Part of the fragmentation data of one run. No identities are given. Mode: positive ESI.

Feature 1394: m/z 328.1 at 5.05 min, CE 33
275.3	27
293.2	100

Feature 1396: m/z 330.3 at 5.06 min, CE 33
275.4	3
276.3	32
277.4	5
294.2	100
295.2	10
311.2	3
312.4	44
313.4	12

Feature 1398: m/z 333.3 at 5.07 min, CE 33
263.2	94
264.3	14
277.2	11
286.9	4
297.3	3
299.3	4
301.3	6
314.5	18
315.3	100
316.3	20

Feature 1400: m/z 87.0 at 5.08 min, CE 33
68.9	1
86.9	100

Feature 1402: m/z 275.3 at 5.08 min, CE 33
119.0	17
123.0	12
133.0	10
173.1	19
183.2	9
187.0	10
199.3	10
213.2	17
239.3	38
257.2	100

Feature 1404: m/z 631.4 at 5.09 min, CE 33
381.2	4
469.3	100
470.4	20

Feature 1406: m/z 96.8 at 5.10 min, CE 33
95.9	100
96.9	40

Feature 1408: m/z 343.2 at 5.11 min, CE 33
189.1	28
190.2	3
245.2	13
259.4	9
307.4	9
325.2	100
326.3	21

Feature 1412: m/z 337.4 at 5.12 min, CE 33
247.1	17
277.3	42
283.4	26
289.6	19
301.3	61
305.1	100
306.5	16
318.3	46
319.4	83
322.8	18

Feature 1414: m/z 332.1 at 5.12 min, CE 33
149.0	18
314.4	32
315.0	100

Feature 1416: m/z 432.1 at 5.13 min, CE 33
415.2	100

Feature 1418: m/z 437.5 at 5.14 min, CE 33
209.2	5
243.1	3
259.1	4
303.1	100
304.3	16
377.3	6
407.4	10
418.4	8
419.3	26
420.4	6

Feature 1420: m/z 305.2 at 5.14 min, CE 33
163.2	12
181.1	12
228.2	10
229.2	18
245.4	7
258.3	10
268.2	16
269.3	32
286.4	100
287.3	87

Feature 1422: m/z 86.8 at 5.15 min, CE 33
86.0	16
86.9	100

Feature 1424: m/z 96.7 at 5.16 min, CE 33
95.9	100
96.9	35

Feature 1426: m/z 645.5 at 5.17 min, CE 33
381.3	4
483.4	100
484.3	22

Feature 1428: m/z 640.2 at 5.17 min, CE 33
239.1	3
253.0	5
341.0	10
354.9	8
442.9	100
478.2	4

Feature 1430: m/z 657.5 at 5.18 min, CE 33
393.4	5
495.5	100
496.5	23

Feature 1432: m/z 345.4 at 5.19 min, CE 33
247.3	10
271.3	9
287.2	3
303.5	15
309.4	4
312.4	4
313.1	4
326.7	21
327.4	100
328.4	16

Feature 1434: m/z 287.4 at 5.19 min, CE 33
145.1	5
159.1	4
187.2	4
199.1	5
213.3	9
227.2	6
229.3	9
231.2	5
259.4	4
269.2	100

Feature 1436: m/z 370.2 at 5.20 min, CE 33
161.2	8
195.0	5
197.0	47
285.2	7
303.2	100
321.2	8
337.5	5
338.2	11

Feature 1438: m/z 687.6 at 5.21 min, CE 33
381.3	6
395.3	3
483.4	100
484.4	21

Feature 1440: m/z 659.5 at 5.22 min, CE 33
395.3	6
497.4	100
498.4	21

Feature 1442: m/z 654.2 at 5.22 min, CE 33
253.2	10
354.8	20
456.4	12
457.1	100
492.3	4

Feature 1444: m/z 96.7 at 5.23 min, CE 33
69.1	2
97.0	100

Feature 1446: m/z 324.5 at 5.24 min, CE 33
99.9	28
113.1	8
221.1	9
262.2	8
280.3	10
287.4	18
288.4	20
305.3	36
306.3	100
307.4	11

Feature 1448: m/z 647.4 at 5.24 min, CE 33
323.4	30
324.4	100

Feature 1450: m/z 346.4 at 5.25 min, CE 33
231.2	31
233.0	55
240.2	39
291.4	27
300.2	36
311.2	48
314.3	55
315.3	27
327.4	81
328.8	100

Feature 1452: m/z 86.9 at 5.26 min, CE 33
55.0	1
58.9	1
68.9	1
86.8	100

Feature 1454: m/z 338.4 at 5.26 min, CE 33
149.1	7
212.2	5
240.3	6
254.3	7
268.3	7
282.4	6
303.4	60
304.4	11
321.3	100
322.4	12

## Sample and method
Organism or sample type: Nicotiana tabacum
Material: leaf
Strain: White Burley
Method: LC-MS positive ion mode, Thermo LTQ
Study: M-CMV infected Nicotiana tabacum
